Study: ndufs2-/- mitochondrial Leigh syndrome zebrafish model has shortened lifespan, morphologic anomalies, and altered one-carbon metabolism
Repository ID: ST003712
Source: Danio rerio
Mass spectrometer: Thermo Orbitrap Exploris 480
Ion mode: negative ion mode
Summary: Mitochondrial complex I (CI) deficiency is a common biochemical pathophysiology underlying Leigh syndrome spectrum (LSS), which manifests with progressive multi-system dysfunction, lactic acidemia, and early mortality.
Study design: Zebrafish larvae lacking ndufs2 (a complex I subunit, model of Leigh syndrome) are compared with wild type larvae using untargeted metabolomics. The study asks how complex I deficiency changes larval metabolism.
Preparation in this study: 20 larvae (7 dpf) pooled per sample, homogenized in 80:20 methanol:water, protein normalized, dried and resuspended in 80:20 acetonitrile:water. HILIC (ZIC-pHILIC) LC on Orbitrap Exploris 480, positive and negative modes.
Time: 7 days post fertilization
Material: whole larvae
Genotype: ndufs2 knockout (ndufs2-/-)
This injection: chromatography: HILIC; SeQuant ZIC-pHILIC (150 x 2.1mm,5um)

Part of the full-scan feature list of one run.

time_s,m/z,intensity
358,142.051,5.2e5
358,212.988,3.3e5
358,283.079,3.2e5
358,303.120,2.8e5
358,279.010,2.1e5
358,258.057,2.1e5
358,336.031,1.9e5
358,244.131,1.8e5
358,100.004,1.7e5
358,352.005,1.6e5
358,185.969,1.4e5
359,112.052,2.2e6
359,232.046,1.2e6
359,187.042,8.5e5
359,256.060,5.9e5
359,147.067,3.8e5
359,314.049,2.9e5
359,174.078,2.6e5
359,330.023,2.0e5
359,215.104,1.6e5
359,353.085,1.6e5
361,242.079,9.4e5
361,208.001,7.1e5
361,248.020,3.6e5
361,232.033,1.9e5
361,421.052,1.9e5
361,127.002,1.6e5
361,302.026,1.4e5
361,164.036,1.4e5
361,149.045,1.2e5
362,89.026,1.3e6
362,301.042,7.0e5
362,376.115,5.2e5
362,405.078,3.2e5
362,108.021,3.0e5
362,512.080,2.9e5
362,199.135,2.3e5
362,549.147,2.2e5
362,324.059,2.1e5
362,381.033,2.1e5
362,490.048,1.8e5
362,570.039,1.5e5
362,397.007,1.5e5
362,222.045,1.3e5
362,474.074,1.2e5
363,262.056,2.1e6
363,151.040,1.1e6
363,145.015,8.8e5
363,339.048,8.7e5
363,177.041,8.0e5
363,278.030,7.7e5
363,301.092,7.2e5
363,98.025,6.5e5
363,235.020,4.0e5
363,496.106,3.9e5
363,127.004,3.4e5
363,374.070,3.1e5
363,392.089,2.9e5
363,565.120,2.3e5
363,107.037,2.2e5
363,350.072,2.0e5
363,349.068,1.2e5
363,152.024,1.2e5
365,240.074,2.0e6
365,116.036,1.4e6
365,261.047,5.9e5
365,352.089,5.9e5
365,192.999,5.5e5
365,333.094,5.2e5
365,243.063,5.1e5
365,245.040,4.3e5
365,275.059,3.2e5
365,390.044,3.0e5
365,315.097,3.0e5
365,334.079,2.7e5
365,272.076,2.5e5
365,289.038,2.3e5
365,263.041,1.9e5
365,211.009,1.7e5
365,451.062,1.5e5
365,218.021,1.4e5
366,217.013,1.7e6
366,221.013,1.5e6
366,115.021,9.4e5
366,179.057,9.4e5
366,257.083,8.2e5
366,291.058,7.8e5
366,135.027,5.2e5
366,186.019,4.6e5
366,247.014,4.3e5
366,114.025,3.6e5
366,277.025,3.5e5
366,240.024,3.0e5
366,352.076,2.7e5
366,367.015,2.3e5
366,331.071,2.2e5
366,283.268,2.1e5
366,328.046,1.9e5
366,188.016,1.7e5
366,125.001,1.7e5
366,207.052,1.6e5
368,87.009,2.0e6
368,270.976,8.9e5
368,288.987,8.0e5
368,152.030,5.6e5
368,231.037,4.4e5
368,238.094,4.2e5
368,300.113,3.2e5
368,209.998,2.8e5
368,188.062,2.8e5
368,317.016,2.6e5
368,261.042,2.5e5
368,344.059,2.3e5
368,287.990,2.1e5
368,269.980,2.1e5
368,146.983,1.8e5
368,154.013,1.3e5
369,200.062,1.9e6
369,321.076,4.2e5
369,260.058,3.9e5
369,213.005,2.5e5
369,214.066,2.3e5
369,274.071,2.1e5
369,300.138,2.0e5
369,94.981,1.9e5
371,202.120,2.0e6
371,236.080,1.7e6
371,215.054,3.0e5
371,269.055,2.8e5
371,217.036,2.2e5
372,189.058,7.1e5
372,146.046,5.6e5
372,215.074,4.3e5
372,226.084,4.1e5
372,185.044,3.3e5
372,230.047,3.2e5
372,205.036,1.9e5
373,152.083,1.0e6
373,281.051,9.9e5
373,278.076,9.2e5
373,270.102,5.1e5
373,347.073,4.9e5
373,308.087,4.2e5
373,192.053,4.0e5
373,279.234,2.4e5
373,114.937,2.0e5
373,83.014,1.7e5
373,227.166,1.4e5
375,102.056,6.3e5
375,433.160,3.9e5
375,455.142,3.7e5
375,171.020,2.5e5
375,202.029,2.1e5
375,389.104,1.8e5
375,231.099,1.6e5
375,318.981,1.5e5
376,152.003,5.7e5
376,285.271,2.3e5
376,186.008,2.2e5
376,136.052,1.9e5
376,158.083,1.6e5
378,112.986,1.1e6
378,853.261,7.2e5
378,394.151,7.0e5
378,831.266,5.7e5
378,1088.297,5.6e5
378,204.088,3.7e5
378,847.242,3.6e5
378,416.133,3.4e5
378,155.060,3.0e5
378,1066.304,2.9e5
378,475.145,2.9e5
378,1050.328,2.6e5
378,158.989,2.2e5
378,901.183,1.3e5
379,278.077,2.2e6
379,650.172,1.8e6
379,869.235,1.0e6
379,612.204,9.8e5
379,146.083,6.6e5
379,885.208,6.3e5
379,628.181,4.4e5
379,1104.271,4.0e5
379,226.777,3.5e5
379,338.085,3.3e5
379,295.999,3.0e5
379,354.063,2.6e5
379,407.162,2.4e5
379,169.018,2.3e5
379,871.234,1.9e5
379,667.150,1.9e5
379,367.359,1.8e5
379,157.995,1.7e5
379,297.281,1.5e5
379,299.260,1.4e5
379,81.046,1.3e5
379,515.321,1.3e5
381,217.084,5.6e5
381,278.064,5.4e5
381,322.115,4.8e5
